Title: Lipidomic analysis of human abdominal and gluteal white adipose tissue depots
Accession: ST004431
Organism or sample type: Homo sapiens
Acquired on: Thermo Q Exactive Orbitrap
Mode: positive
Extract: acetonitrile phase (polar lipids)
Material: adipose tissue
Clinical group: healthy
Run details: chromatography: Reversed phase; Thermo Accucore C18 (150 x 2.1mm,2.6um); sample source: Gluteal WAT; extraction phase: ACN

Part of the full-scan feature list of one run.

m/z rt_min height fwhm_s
487.353 3.48 1.0e6 10
804.402 3.48 9.7e5 10
755.495 3.48 8.9e5 10
641.380 3.48 8.3e5 10
814.518 3.48 7.8e5 10
275.258 3.48 7.6e5 10
455.182 3.48 6.5e5 10
602.344 3.48 6.4e5 10
438.379 3.52 7.7e6 16
674.464 3.52 2.6e6 8
730.462 3.56 1.4e6 16
654.333 3.56 8.4e5 86
394.353 3.61 2.1e6 16
672.527 3.61 7.6e5 16
315.253 3.65 7.1e5 11
309.327 3.70 9.8e5 11
628.501 3.70 9.2e5 16
485.361 3.74 7.8e6 8
427.358 3.74 4.7e6 8
480.346 3.74 2.1e6 13
508.437 3.74 2.1e6 8
445.369 3.74 1.9e6 8
501.335 3.74 9.9e5 8
464.386 3.74 6.2e5 8
430.390 3.79 2.1e6 11
584.475 3.79 1.3e6 16
440.411 3.83 9.0e6 11
358.369 3.88 3.2e6 11
540.448 3.88 1.5e6 16
466.427 3.92 1.2e6 11
438.299 3.92 8.6e5 11
404.302 3.97 1.7e7 11
409.257 3.97 7.5e6 11
432.333 3.97 6.0e6 11
271.191 3.97 3.5e6 11
425.231 3.97 3.0e6 11
496.422 3.97 2.3e6 16
452.396 4.06 4.3e6 19
515.291 4.10 3.4e6 11
314.342 4.10 8.0e5 11
263.009 4.10 6.7e5 11
300.290 4.19 2.4e6 11
408.369 4.19 1.2e6 22
400.380 4.24 7.2e5 11
583.416 4.24 6.4e5 8
430.390 4.28 1.8e6 13
554.178 4.33 9.2e5 11
383.205 4.42 5.4e6 375
515.291 4.42 4.5e6 11
406.281 4.42 3.7e6 294
532.318 4.42 1.1e6 11
384.208 4.55 1.1e6 506
733.441 4.55 8.7e5 8
728.486 4.55 8.5e5 8
524.373 4.59 6.1e6 13
423.288 4.64 8.0e5 8
692.310 4.69 2.4e6 8
697.266 4.69 7.8e5 8
720.342 4.69 6.1e5 8
482.325 4.73 7.1e5 8
738.389 4.86 9.2e5 8
717.460 4.86 8.4e5 8
449.304 4.86 7.9e5 11
902.397 4.95 3.0e6 8
362.298 4.95 1.9e6 13
885.369 4.95 1.4e6 8
930.428 4.95 9.1e5 8
723.590 5.00 8.1e5 16
340.285 5.04 2.7e6 13
679.563 5.04 7.6e5 13
458.421 5.13 6.2e5 13
725.522 5.17 6.2e5 56
692.310 5.22 1.2e6 11
703.509 5.22 8.0e5 59
468.442 5.26 2.8e6 11
681.496 5.26 1.2e6 48
659.483 5.31 1.3e6 53
565.405 5.35 1.5e6 16
628.196 5.35 9.9e5 11
615.457 5.40 1.8e6 51
637.470 5.40 1.6e6 53
918.622 5.44 2.5e6 8
923.577 5.44 2.2e6 8
284.295 5.44 1.6e6 21
939.551 5.44 1.1e6 8
593.443 5.48 1.8e6 53
568.428 5.48 9.2e5 13
566.410 5.48 8.1e5 21
571.430 5.53 2.0e6 45
463.319 5.53 1.9e6 11
328.321 5.53 1.7e6 11
567.420 5.53 8.5e5 11
423.327 5.53 7.9e5 11
549.417 5.57 1.7e6 53
413.267 5.62 2.3e7 42
436.343 5.62 1.5e7 42
429.241 5.62 4.7e6 56
540.427 5.62 3.4e6 11
803.545 5.62 9.3e5 13
422.327 5.62 7.8e5 50
391.285 5.66 2.9e7 19
279.160 5.66 1.5e6 32
527.404 5.66 1.4e6 56
458.421 5.66 6.2e5 13
361.223 5.71 4.5e6 340
746.460 5.71 2.2e6 16
751.415 5.71 1.4e6 27
476.330 5.71 1.1e6 51
459.303 5.71 8.2e5 51
774.491 5.71 6.7e5 24
510.453 5.75 1.3e6 11
505.391 5.75 1.0e6 53
554.479 5.75 9.1e5 13
371.316 5.79 1.1e7 11
393.298 5.79 8.8e6 11
416.374 5.79 5.7e6 11
388.343 5.79 1.6e6 11
409.272 5.79 8.4e5 13
483.378 5.79 7.6e5 53
402.358 5.79 5.9e5 11
451.319 5.88 8.4e7 11
473.301 5.88 3.9e7 11
496.377 5.88 3.1e7 11
489.275 5.88 3.6e6 11
482.361 5.88 2.4e6 11
499.297 5.88 2.0e6 11
522.373 5.88 1.7e6 11
477.316 5.88 1.3e6 11
468.346 5.88 8.1e5 11
863.578 5.88 7.0e5 11
463.379 6.02 6.3e5 14
504.361 6.06 9.8e5 59
934.643 6.11 2.6e6 11
955.572 6.11 1.3e6 8
939.598 6.11 9.6e5 8
368.426 6.20 3.4e6 53
702.216 6.24 8.5e5 13
354.301 6.33 1.2e6 13
376.315 6.33 6.0e5 16
441.299 6.37 2.2e6 56
464.375 6.42 1.1e6 51
565.406 6.46 2.9e6 11
419.317 6.51 1.8e6 56
713.462 6.51 1.8e6 19
718.418 6.51 1.4e6 21
734.392 6.51 8.1e5 19
712.454 6.51 5.9e5 13
259.170 6.55 1.3e6 13
503.330 6.60 1.9e6 11
548.388 6.60 9.3e5 11
490.403 6.73 8.2e5 13
312.327 6.77 9.8e5 56
919.546 6.77 6.0e5 8
509.326 6.82 6.1e5 35
338.342 6.91 3.3e6 14
455.314 6.91 8.7e5 38
360.325 6.91 6.0e5 11
433.333 6.96 7.1e5 46
493.351 7.00 2.3e6 35
488.396 7.04 3.1e6 35
516.427 7.04 1.9e6 38
430.915 7.04 5.9e5 281
552.198 7.13 1.2e6 27
568.459 7.18 1.7e6 13
776.234 7.18 8.4e5 11
673.530 7.18 8.3e5 13
492.406 7.36 2.2e6 43
469.330 7.44 5.5e6 40
447.348 7.44 3.7e6 43
485.304 7.44 1.2e6 24
469.366 7.62 4.0e6 11
429.374 7.62 2.6e6 11
448.392 7.62 8.7e5 13
483.346 7.89 6.5e5 38
490.403 8.07 7.2e5 16
540.428 8.11 7.5e5 21
516.427 8.16 7.5e6 19
521.383 8.16 6.6e6 19
902.577 8.16 4.9e6 11
544.458 8.16 3.7e6 16
876.561 8.16 2.4e6 11
537.357 8.16 2.3e6 16
907.532 8.16 1.0e6 13
625.520 8.16 8.7e5 13
885.550 8.16 8.2e5 11
881.517 8.16 6.0e5 8
429.374 8.25 3.7e6 19
626.217 8.34 1.7e6 16
678.508 8.38 9.7e5 16
675.545 8.42 1.7e7 16
704.524 8.42 4.0e6 16
830.571 8.42 1.2e6 16
697.527 8.42 1.2e6 13
754.539 8.47 1.9e6 16
701.560 8.51 2.2e7 16
553.391 8.51 2.2e6 19
760.513 8.51 2.2e6 13
781.558 8.51 2.1e6 19
531.409 8.51 1.7e6 19
723.542 8.51 1.6e6 13
732.546 8.51 1.1e6 27
955.759 8.56 3.0e6 13
950.803 8.56 1.9e6 13
933.777 8.56 8.5e5 13
730.539 8.65 9.8e6 27
752.521 8.65 5.9e5 27
756.555 8.74 2.0e7 19
806.571 8.74 7.9e6 22
778.537 8.74 1.2e6 16
786.529 8.78 1.3e6 24
1194.821 8.78 6.7e5 11
759.591 8.87 1.4e6 11
570.548 8.87 6.7e5 11
780.555 8.96 6.7e6 16
782.570 9.01 9.7e6 27
692.524 9.10 7.3e5 16
689.561 9.14 1.1e7 16
718.539 9.14 2.9e6 19
768.555 9.14 1.8e6 13
711.542 9.14 7.5e5 16
301.142 9.23 6.1e5 238
836.545 9.27 1.5e6 13
904.592 9.41 1.9e7 11
744.555 9.41 8.1e6 16
909.547 9.41 4.7e6 14
627.536 9.41 4.0e6 11
887.566 9.41 3.5e6 11
931.529 9.41 1.8e6 14
832.586 9.41 1.7e6 16
770.570 9.41 1.3e6 35
766.536 9.41 1.1e6 14
355.285 9.41 7.2e5 19
828.552 9.41 6.6e5 14
999.517 9.41 5.9e5 11
544.458 9.45 1.2e7 16
549.414 9.45 9.4e6 16
806.570 9.45 6.2e6 14
572.489 9.45 4.8e6 16
565.388 9.45 2.7e6 16
547.401 9.45 1.2e6 14
762.529 9.50 5.2e6 14
700.236 9.50 1.8e6 14
790.576 9.50 1.7e6 22
569.382 9.50 1.2e6 11
784.512 9.50 9.1e5 14
764.561 9.54 5.7e6 19
812.545 9.59 5.6e6 14
536.167 9.59 1.1e6 19
834.527 9.59 9.6e5 14
838.560 9.64 1.5e6 16
793.593 9.72 8.6e5 19
764.524 9.72 7.9e5 13
752.559 9.72 6.9e5 16
808.585 9.77 5.4e7 19
706.539 9.77 3.0e7 13
788.543 9.77 2.2e7 13
830.567 9.77 8.3e6 16
740.559 9.77 4.8e6 19
728.520 9.77 4.0e6 16
810.528 9.77 3.5e6 13
792.551 9.77 1.0e6 30
832.508 9.77 8.4e5 19
753.558 9.77 7.7e5 30
898.554 9.77 7.5e5 16
729.569 9.77 7.4e5 22
846.542 9.77 6.2e5 13
703.576 9.82 2.1e8 14
782.570 9.82 1.9e8 14
732.554 9.82 1.4e8 16
725.557 9.82 3.7e7 14
804.551 9.82 2.6e7 16
754.536 9.82 1.8e7 16
738.647 9.82 1.4e7 14
872.539 9.82 2.6e6 14
793.546 9.82 2.5e6 16
760.629 9.82 2.4e6 14
822.523 9.82 2.1e6 13
765.055 9.82 2.0e6 11
820.525 9.82 1.7e6 16
748.528 9.82 1.6e6 16
770.510 9.82 1.5e6 14
740.046 9.82 1.3e6 11
779.543 9.82 1.3e6 16
726.059 9.82 1.1e6 11
742.534 9.82 8.4e5 14
805.053 9.82 7.2e5 11
737.641 9.82 6.2e5 14
889.529 9.82 6.1e5 19
722.513 9.86 3.2e6 13
834.601 9.86 2.8e6 19
744.495 9.86 6.6e5 14
385.347 9.90 6.2e5 13
729.592 9.95 5.4e6 16
536.504 9.95 1.0e6 13
751.573 9.95 8.9e5 16
558.487 9.95 8.9e5 8
816.593 9.95 6.2e5 11
806.061 9.95 6.0e5 24
784.585 10.00 1.4e8 19
806.566 10.00 2.1e7 19
790.575 10.00 3.4e6 14
874.555 10.00 2.1e6 19
822.540 10.00 1.1e6 11
728.563 10.00 1.0e6 24
753.055 10.00 9.1e5 16
754.574 10.00 7.3e5 16
768.046 10.00 6.7e5 24
848.539 10.04 7.0e6 13
766.538 10.04 4.3e6 13
796.525 10.04 3.6e6 13
793.559 10.04 2.7e6 11
758.643 10.04 2.7e6 13
865.529 10.04 1.8e6 19
769.561 10.04 1.5e6 13
758.628 10.04 1.0e6 19
758.479 10.04 9.9e5 11
838.559 10.04 8.3e5 13
838.509 10.04 7.6e5 16
758.571 10.08 4.2e8 16
780.551 10.08 6.5e7 16
814.559 10.08 6.5e6 13
781.053 10.08 4.6e6 13
836.543 10.08 1.1e6 13
916.527 10.08 8.6e5 16
698.512 10.08 8.4e5 13
740.524 10.13 8.0e6 13
762.505 10.13 9.6e5 11
690.508 10.13 9.5e5 13
717.592 10.17 1.6e6 16
810.601 10.31 1.0e7 21
832.583 10.31 1.4e6 27
774.544 10.31 9.8e5 16
716.524 10.36 5.9e6 14
748.529 10.36 3.7e6 14
738.507 10.36 7.8e5 14
770.511 10.36 6.3e5 14
753.615 10.40 1.3e8 16
792.590 10.40 2.7e7 16
775.596 10.40 1.7e7 16
752.609 10.40 8.3e6 16
814.572 10.40 4.3e6 19
843.583 10.40 2.2e6 13
727.573 10.40 1.8e6 16
856.544 10.40 9.8e5 16
509.505 10.40 6.9e5 16
782.078 10.40 6.1e5 11
766.575 10.44 9.9e7 16
788.557 10.44 1.6e7 16
705.592 10.44 1.1e7 16
429.374 10.44 2.2e6 13
818.605 10.44 1.4e6 32
804.529 10.44 7.2e5 11
716.560 10.49 1.9e7 19
746.571 10.49 1.2e7 16
772.585 10.49 7.3e6 16
690.544 10.49 4.7e6 16
738.542 10.49 3.1e6 16
840.575 10.49 2.1e6 13
712.527 10.49 7.9e5 16
720.555 10.53 8.3e6 16
742.541 10.53 3.8e6 35
796.585 10.53 2.9e6 16
490.426 10.53 1.8e6 16
768.554 10.53 1.5e6 24
518.458 10.53 6.2e5 13
882.607 10.53 5.8e5 11
717.592 10.58 3.4e6 16
436.343 10.58 1.1e6 38
794.605 10.62 2.6e7 19
816.587 10.62 4.2e6 19
798.600 10.67 1.2e6 27
774.253 10.67 1.2e6 11
820.621 10.67 1.1e6 19
742.575 10.71 1.5e8 16
768.590 10.71 5.3e7 16
750.544 10.71 2.9e7 16
764.556 10.71 2.4e7 13
772.526 10.71 3.5e6 13
692.559 10.71 1.5e6 16
832.545 10.71 1.1e6 16
794.509 10.71 1.1e6 16
711.568 10.71 9.7e5 11
724.529 10.75 6.6e7 13
746.511 10.75 7.3e6 13
718.574 10.75 4.2e6 21
572.489 10.75 2.4e6 16
768.495 10.75 2.1e6 13
776.559 10.75 1.5e6 16
577.445 10.75 1.4e6 24
727.538 10.75 1.2e6 11
722.529 10.75 7.9e5 16
836.480 10.75 6.9e5 13
802.573 10.75 6.8e5 19
663.409 10.75 6.7e5 11
680.420 10.75 6.4e5 13
663.455 10.80 1.5e8 13
680.481 10.80 1.0e8 13
708.513 10.80 4.5e7 16
685.436 10.80 3.7e7 16
790.561 10.80 3.0e7 13
